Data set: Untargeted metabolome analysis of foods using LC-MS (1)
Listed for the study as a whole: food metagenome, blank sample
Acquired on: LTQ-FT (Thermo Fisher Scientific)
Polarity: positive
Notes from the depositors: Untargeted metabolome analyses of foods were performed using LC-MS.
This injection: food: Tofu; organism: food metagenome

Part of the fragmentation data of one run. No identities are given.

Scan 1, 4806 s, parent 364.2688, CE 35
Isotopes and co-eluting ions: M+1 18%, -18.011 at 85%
MZ,RA %
109.0566,15
113.0080,11
135.0338,16
180.1442,18
203.1832,19
211.2497,15
237.2658,11
268.1705,23
275.0129,18
279.2165,14
285.7552,39
297.0829,11
306.7688,17
315.0654,11
322.9277,20
326.7285,16
328.1914,21
328.8294,35
333.0707,19
346.1022,100
346.7824,43
347.3929,18

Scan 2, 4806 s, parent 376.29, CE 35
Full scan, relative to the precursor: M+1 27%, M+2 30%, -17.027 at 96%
MZ,RA %
126.9761,7
133.1295,11
164.9290,9
253.1900,10
254.9693,5
256.2556,4
265.2235,6
269.1461,3
287.0882,7
291.0900,4
297.2425,11
302.3379,8
309.0953,8
318.7654,4
327.2334,12
335.3559,6
340.7483,26
341.4082,100
345.2854,15
352.9891,11
358.2241,11
359.1459,42

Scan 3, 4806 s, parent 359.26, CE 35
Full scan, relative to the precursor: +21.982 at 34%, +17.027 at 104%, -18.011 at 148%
MZ,RA %
233.1117,4
251.2881,24
265.2803,16
323.2846,7
341.2563,100

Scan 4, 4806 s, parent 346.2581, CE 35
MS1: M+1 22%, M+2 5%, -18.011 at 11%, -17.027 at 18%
MZ,RA %
112.9707,7
123.1004,8
177.0767,6
179.8338,5
181.0729,8
183.0162,8
195.0620,11
219.1019,7
225.1038,7
229.0907,7
236.9772,7
251.1400,9
253.2309,17
275.2114,10
279.2856,23
293.2508,28
297.2926,6
311.2558,8
315.1450,7
327.9030,100
329.0483,60
336.7137,13

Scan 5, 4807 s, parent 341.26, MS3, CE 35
MZ,RA %
100.9871,12
106.9928,3
109.1252,4
135.0391,8
149.3018,5
173.0763,3
201.1823,2
209.9999,4
227.1667,3
227.9182,3
233.4205,12
247.3854,5
267.6957,3
277.5650,6
285.3881,6
299.2621,4
323.2043,100

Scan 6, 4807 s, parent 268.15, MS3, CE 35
MZ,RA %
184.1916,3
212.1475,100
252.2193,6

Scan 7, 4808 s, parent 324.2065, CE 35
MZ,RA %
212.0272,3
268.2050,100

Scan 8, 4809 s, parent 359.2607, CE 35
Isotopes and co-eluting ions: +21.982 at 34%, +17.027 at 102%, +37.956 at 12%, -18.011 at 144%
MZ,RA %
247.3055,3
251.2056,13
323.2390,7
341.3254,100

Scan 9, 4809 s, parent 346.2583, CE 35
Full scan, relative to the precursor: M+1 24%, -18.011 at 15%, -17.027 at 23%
MZ,RA %
123.0531,4
135.0908,4
147.0572,11
151.0560,12
154.8064,10
169.1515,14
183.0316,4
199.0857,6
207.1120,21
209.1640,4
219.0826,13
227.2749,3
235.0653,11
237.2174,4
241.1505,11
250.9402,10
293.1431,32
296.9359,4
300.2226,5
315.2631,11
328.1393,52
329.1374,100

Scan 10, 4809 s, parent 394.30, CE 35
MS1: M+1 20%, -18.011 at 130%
MZ,RA %
140.9171,5
191.0629,9
201.1381,6
215.0148,10
270.9156,12
281.3412,8
313.1507,18
323.3474,8
327.2567,11
329.0463,6
330.7673,5
336.3087,21
340.9178,40
344.1810,12
345.2883,7
350.2632,9
359.1524,8
360.9825,7
363.3262,18
376.4460,100
377.4015,41
378.8262,14

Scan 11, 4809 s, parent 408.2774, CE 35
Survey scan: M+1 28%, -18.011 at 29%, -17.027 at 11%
MZ,RA %
172.0637,8
175.0700,14
199.1763,9
241.1926,17
267.2779,9
293.2183,15
319.0720,12
323.2480,50
324.2279,22
337.1458,10
341.1749,60
351.2226,9
355.0082,16
358.3138,35
359.0910,18
362.1458,45
364.1930,9
367.1420,58
372.1660,40
373.0215,22
390.3257,100
398.6822,16

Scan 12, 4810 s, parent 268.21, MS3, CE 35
MZ,RA %
212.0495,100
252.0924,7

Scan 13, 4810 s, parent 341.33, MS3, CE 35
MZ,RA %
135.1571,3
158.9534,6
187.0450,8
205.0490,8
209.0272,4
213.0054,6
225.5061,3
227.2321,3
233.3740,19
241.2718,3
245.2217,6
247.4093,11
251.1865,39
257.0607,2
259.4382,3
260.4023,4
283.1586,8
287.0949,4
305.1115,3
311.3643,6
323.2029,100
324.0396,3

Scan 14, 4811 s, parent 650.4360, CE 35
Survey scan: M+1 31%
MZ,RA %
183.9646,100
211.8045,10
403.9180,3
412.2206,6
418.2980,5
478.4308,9
493.5311,2
568.3701,6
587.5247,3
595.4538,5
596.8334,7
605.9412,10
613.9083,11
614.6100,13
631.6469,15
632.4197,14
633.9095,9

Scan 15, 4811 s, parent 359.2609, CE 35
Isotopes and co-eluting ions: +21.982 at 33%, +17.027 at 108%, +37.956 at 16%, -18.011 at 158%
MZ,RA %
247.2174,7
251.2826,18
265.3219,8
313.0388,2
315.2793,3
323.1551,4
328.2003,2
339.3568,2
341.2348,100
350.2498,7

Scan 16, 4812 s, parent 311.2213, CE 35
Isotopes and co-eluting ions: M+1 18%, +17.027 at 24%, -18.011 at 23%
MZ,RA %
168.8570,2
177.0641,2
183.0308,5
223.2047,2
239.2877,4
253.1721,6
275.1350,13
293.2502,100

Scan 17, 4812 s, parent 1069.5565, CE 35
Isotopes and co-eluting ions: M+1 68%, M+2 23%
MZ,RA %
641.6307,100
947.9781,88
1033.7095,38

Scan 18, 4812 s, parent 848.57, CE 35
MZ,RA %
265.2288,12
417.0464,4
422.0237,3
492.2753,3
504.1569,2
567.6241,5
665.7121,4
690.3089,3
707.4042,4
708.4526,7
712.0469,17
727.2862,3
730.3300,4
732.4688,4
748.3560,6
774.6889,14
775.9619,3
788.9716,2
794.6779,8
812.4826,25
829.7513,6
830.4614,100

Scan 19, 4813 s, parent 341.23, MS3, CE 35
MZ,RA %
109.0597,5
133.1327,4
135.5333,3
149.3713,8
161.1855,4
172.7842,3
175.4005,2
206.8313,3
215.2007,5
217.3337,3
224.0641,4
227.0899,3
233.1446,6
245.0526,4
247.3561,18
251.0823,7
313.2001,4
323.3562,100

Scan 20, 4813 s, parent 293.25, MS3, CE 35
MZ,RA %
117.0787,12
122.9322,6
149.0518,5
151.0862,8
161.2120,6
163.1370,5
183.0812,5
191.2488,7
217.3525,5
221.2700,7
223.3974,5
224.2791,5
233.1255,9
235.2900,16
239.3087,5
247.2479,10
249.4214,14
250.7493,9
251.3570,20
257.1992,8
265.4259,17
275.1443,100

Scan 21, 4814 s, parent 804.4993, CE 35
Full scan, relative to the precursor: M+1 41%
MZ,RA %
505.4626,9
591.8210,3
627.4286,9
628.5541,45
630.4094,3
645.1746,6
646.3946,31
668.4337,44
670.2787,3
686.4000,9
750.4186,27
767.9161,8
768.5495,93
786.3877,100
787.1713,3

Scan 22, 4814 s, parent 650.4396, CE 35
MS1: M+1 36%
MZ,RA %
184.0094,100
258.1417,6
290.0807,5
319.3667,10
324.1365,6
325.2801,5
357.1791,6
396.1185,7
493.1897,5
496.4276,10
534.7278,9
546.6262,6
549.3784,8
558.3359,6
559.7134,15
577.9617,19
583.3757,5
614.4568,27
619.6072,4
631.6824,9
633.1964,12
641.1286,8

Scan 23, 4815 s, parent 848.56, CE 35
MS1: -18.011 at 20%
MZ,RA %
314.3094,27
672.6169,14
743.1978,10
812.2814,18
830.5655,100

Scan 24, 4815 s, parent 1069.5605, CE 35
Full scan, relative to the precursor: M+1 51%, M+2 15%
MZ,RA %
323.1597,81
337.9603,61
429.1290,100
565.8448,35
755.0817,89
756.2291,37
1053.9822,19

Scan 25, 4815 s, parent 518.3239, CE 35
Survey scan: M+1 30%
MZ,RA %
184.1357,15
500.3392,100
508.7828,2

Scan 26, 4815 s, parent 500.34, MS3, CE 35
MZ,RA %
136.3133,6
162.9220,5
189.0423,7
287.4664,4
367.1749,6
441.3617,100

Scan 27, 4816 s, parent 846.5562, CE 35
MZ,RA %
366.2412,4
403.2703,7
452.4291,4
467.4673,5
520.4304,5
538.4384,4
560.5111,6
570.3771,4
672.4562,4
676.6835,11
686.1694,3
689.6194,10
690.4524,3
712.4077,11
727.6218,7
730.5134,16
731.7006,3
747.2307,10
783.3724,4
787.3245,5
830.4704,100
831.4612,12

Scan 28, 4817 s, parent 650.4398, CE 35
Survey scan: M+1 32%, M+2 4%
MZ,RA %
184.0097,100
252.1634,7
337.3699,9
394.3588,12
399.3306,7
401.3684,12
412.4039,7
448.3924,4
465.3589,20
476.5764,4
496.1512,24
501.4081,5
509.2460,11
521.4626,7
591.8819,10
597.3170,7
606.4704,15
609.5273,6
614.4473,39
615.4335,21
632.3608,55
636.3629,14

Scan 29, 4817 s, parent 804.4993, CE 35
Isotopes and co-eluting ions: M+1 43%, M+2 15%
MZ,RA %
505.5261,4
506.5140,3
627.5089,19
628.4874,55
630.5498,3
645.8885,21
646.5786,20
652.5826,3
668.5176,56
670.4973,3
686.5247,9
688.3771,2
750.4993,26
768.4138,94
786.3807,100
787.3659,3

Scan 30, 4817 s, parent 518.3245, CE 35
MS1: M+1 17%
MZ,RA %
184.0804,17
306.9667,2
344.3186,2
402.8339,2
409.0884,3
432.9091,2
469.1288,4
500.4567,100

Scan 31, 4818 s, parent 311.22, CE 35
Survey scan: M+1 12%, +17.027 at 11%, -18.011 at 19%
MZ,RA %
180.9698,3
253.1857,6
275.3393,14
293.1854,100

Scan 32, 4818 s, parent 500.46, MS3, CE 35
MZ,RA %
299.6772,3
426.5973,2
441.3805,100

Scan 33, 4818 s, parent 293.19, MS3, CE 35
MZ,RA %
96.8678,4
98.9034,13
121.0880,5
127.1306,5
135.1585,7
141.0487,6
145.0760,12
152.9928,10
173.2838,7
176.9500,8
190.8517,6
196.8968,11
201.3161,4
208.9900,11
221.2421,5
233.2012,8
235.3078,29
247.1896,8
251.0987,36
257.2002,22
265.4321,5
275.2884,100

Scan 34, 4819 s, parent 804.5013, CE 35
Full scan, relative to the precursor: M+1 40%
MZ,RA %
282.2933,2
505.3987,3
524.4814,2
545.2280,2
627.5045,15
628.5347,51
630.6982,4
644.8384,4
646.1711,44
668.4094,53
686.2547,9
725.4003,3
750.4686,28
768.3745,84
786.3434,100
787.4570,4

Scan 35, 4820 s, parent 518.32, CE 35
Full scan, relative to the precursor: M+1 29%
MZ,RA %
184.1067,11
349.0026,2
356.9473,6
403.3695,7
406.3384,5
482.6550,3
500.4900,100
509.2800,5
510.4513,3

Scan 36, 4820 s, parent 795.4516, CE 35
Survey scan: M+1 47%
MZ,RA %
353.3110,25
367.4496,31
379.1187,60
391.3004,42
402.4650,12
423.3339,100
425.2921,49
439.2565,21
513.1628,18
535.6066,16
575.1546,57
579.5449,16
615.1794,28
623.1734,71
627.4847,38
656.1191,50
665.5082,17
759.4423,53
765.6422,36
774.9291,27

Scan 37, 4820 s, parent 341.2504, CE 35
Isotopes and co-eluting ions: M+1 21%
MZ,RA %
307.2904,5
325.2504,100

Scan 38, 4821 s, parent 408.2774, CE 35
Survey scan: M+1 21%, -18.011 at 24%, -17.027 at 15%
MZ,RA %
211.1506,12
215.0362,19
225.1512,19
229.1591,10
255.2315,17
257.1117,14
271.1080,26
285.0762,14
287.0832,12
305.2914,11
312.3147,13
324.0981,44
331.0431,12
341.2827,49
352.2990,19
355.1125,23
359.3256,25
362.1851,29
373.1037,34
389.9655,100
391.3610,30
399.1826,13

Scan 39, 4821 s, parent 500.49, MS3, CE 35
MZ,RA %
145.0102,3
416.2863,3
441.4585,100

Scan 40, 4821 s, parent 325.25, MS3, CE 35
MZ,RA %
130.8622,4
136.8702,2
150.9219,6
154.9006,4
156.8997,5
164.9885,3
171.0064,3
185.0649,10
195.2457,2
197.2279,3
211.3372,2
217.3307,2
225.3407,2
247.2812,29
279.2996,5
289.3799,4
307.2826,100

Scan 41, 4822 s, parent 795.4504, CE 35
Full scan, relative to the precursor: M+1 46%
MZ,RA %
312.9606,11
457.2444,27
467.9919,42
483.1669,97
491.8931,39
516.3278,11
517.4086,18
549.8069,65
569.6155,15
581.0321,47
595.1659,30
596.8568,14
599.0628,13
603.1662,40
617.5599,18
627.6106,23
689.6126,36
734.6584,13
741.0276,20
754.2343,21
777.4238,52
782.9999,100

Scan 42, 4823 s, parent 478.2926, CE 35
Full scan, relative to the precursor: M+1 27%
MZ,RA %
263.2622,3
337.3547,56
417.0753,9
460.2247,100

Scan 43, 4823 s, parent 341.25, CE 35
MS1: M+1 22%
MZ,RA %
247.1865,3
305.2469,3
323.2468,100

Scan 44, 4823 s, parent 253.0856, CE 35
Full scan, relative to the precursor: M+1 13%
MZ,RA %
109.1498,4
147.0859,5
151.0958,100
151.9297,7
167.1649,3
168.9651,4
171.0521,4
179.1555,12
182.8731,4
184.8703,3
193.0343,6
195.2451,6
196.8836,14
209.0677,9
210.2590,4
211.1499,10
217.1728,20
225.1208,18
234.2101,5
235.1619,48
238.0791,15
239.1933,4

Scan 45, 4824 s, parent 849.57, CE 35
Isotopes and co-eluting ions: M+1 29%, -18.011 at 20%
MZ,RA %
387.3819,3
508.1184,7
540.3734,8
555.6709,4
589.3602,26
592.3698,6
612.1852,6
627.4096,5
665.7404,8
692.5390,7
712.4614,5
717.5439,12
718.5851,10
728.4420,11
803.1559,3
805.1827,5
812.5158,5
813.5663,8
830.5242,28
831.4909,100
832.3309,30
841.4796,11

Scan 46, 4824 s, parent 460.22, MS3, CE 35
MZ,RA %
118.3237,7
146.3682,37
155.1605,51
167.1510,14
189.9059,13
245.2606,44
263.2716,100
267.5653,18
279.0027,14
290.8970,4
293.1026,9
320.7221,12
417.2557,76
422.3330,20
424.4123,9
442.1904,31
443.5486,16

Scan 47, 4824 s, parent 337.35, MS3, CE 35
MZ,RA %
114.8321,10
119.1089,37
121.0442,20
122.9670,16
138.8592,16
145.2682,19
151.2548,11
159.2031,10
161.1689,12
167.3132,17
173.2153,9
175.1801,30
181.2210,14
185.2973,9
189.2105,17
195.1889,13
199.2808,16
245.2929,40
255.4421,33
263.2446,65
291.3533,20
319.1845,100

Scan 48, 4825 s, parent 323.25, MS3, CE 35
MZ,RA %
119.0651,11
149.1055,13
154.9192,8
163.1599,11
169.0769,8
171.0485,12
183.1135,27
197.1478,14
199.2574,14
210.9922,12
223.0932,9
239.4339,8
241.0416,18
245.1679,40
247.2639,36
253.1838,9
267.1495,16
277.4299,7
287.2975,21
295.3045,18
303.3916,19
305.3031,100

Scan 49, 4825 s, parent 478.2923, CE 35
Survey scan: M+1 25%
MZ,RA %
263.1201,3
337.3848,48
417.0787,6
460.2058,100

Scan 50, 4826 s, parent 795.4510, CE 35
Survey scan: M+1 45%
MZ,RA %
311.6785,13
315.2584,10
393.4579,55
423.4885,86
439.4432,37
449.2266,20
465.4608,72
469.4512,18
481.5423,25
529.3953,22
564.3376,18
565.6274,7
583.6070,29
597.4817,7
607.3219,16
649.4745,43
722.2296,31
749.5172,19
754.2310,25
759.1965,42
776.5497,12
777.5143,100

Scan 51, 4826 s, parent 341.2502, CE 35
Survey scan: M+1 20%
MZ,RA %
247.2896,4
305.3108,3
323.3202,100

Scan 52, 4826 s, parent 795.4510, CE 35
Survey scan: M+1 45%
MZ,RA %
270.1431,100
393.1586,45
598.4466,42
759.8029,38
778.4039,87

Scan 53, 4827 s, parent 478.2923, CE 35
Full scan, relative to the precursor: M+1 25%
MZ,RA %
264.2144,3
338.3355,45
418.3427,4
460.4310,16
461.3248,100

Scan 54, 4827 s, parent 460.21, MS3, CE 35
MZ,RA %
151.0666,5
154.9736,23
165.1738,3
179.2502,3
180.0791,5
184.1801,5
193.0986,8
198.0119,5
245.1933,23
259.4164,3
263.2983,100
270.4765,4
277.5032,9
289.6141,2
300.9549,2
306.2402,53
399.1729,5
417.0298,69
431.3786,3
441.4004,3
442.4351,36
443.5589,12

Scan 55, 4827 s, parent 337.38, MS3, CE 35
MZ,RA %
109.1158,29
121.0647,36
123.0224,17
125.0323,15
133.0927,48
135.1667,15
147.0325,40
149.2047,78
151.1721,28
157.1842,21
161.1043,62
162.9977,33
173.2801,26
175.3405,24
177.1609,21
189.1459,35
205.1926,20
219.1674,19
245.3441,47
263.2013,100
301.2610,26
319.3533,64

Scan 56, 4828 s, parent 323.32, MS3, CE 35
MZ,RA %
107.1070,6
108.9597,5
121.0699,5
123.1400,6
129.1330,5
140.9822,5
149.1088,11
157.1795,5
169.1321,13
171.1129,5
182.9940,10
203.2903,5
210.9458,5
225.2169,11
245.2497,21
247.2386,22
265.2619,9
267.2975,8
281.5082,10
287.2525,15
303.3387,7
305.1984,100

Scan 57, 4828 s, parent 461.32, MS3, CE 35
MZ,RA %
155.0291,13
163.1765,4
166.2428,3
173.0786,9
194.0461,6
240.1121,8
245.2138,10
246.3364,18
263.4823,45
264.3348,100
279.7184,8
290.1254,6
307.2366,63
319.9959,7
322.3470,5
334.3430,9
361.2271,8
363.5397,5
417.2430,32
418.1713,71
443.3594,31

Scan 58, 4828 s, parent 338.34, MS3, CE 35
MZ,RA %
106.7226,33
115.9755,42
118.9473,100
120.8921,37
134.0727,44
138.0435,43
157.1652,31
160.0538,33
176.0359,75
176.9739,69
185.3478,32
189.2525,44
192.8602,45
195.8355,50
200.1082,93
201.2518,39
207.2662,37
223.3434,83
245.3193,49
246.2502,33
302.5424,29
320.2834,98

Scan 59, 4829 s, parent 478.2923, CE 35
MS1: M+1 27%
MZ,RA %
263.2472,2
337.3161,56
417.2146,4
460.3013,100

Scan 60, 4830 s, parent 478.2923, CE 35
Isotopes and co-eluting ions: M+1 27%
MZ,RA %
337.3319,32
338.3741,47
417.3035,3
418.3206,4
460.2561,50
461.2606,100
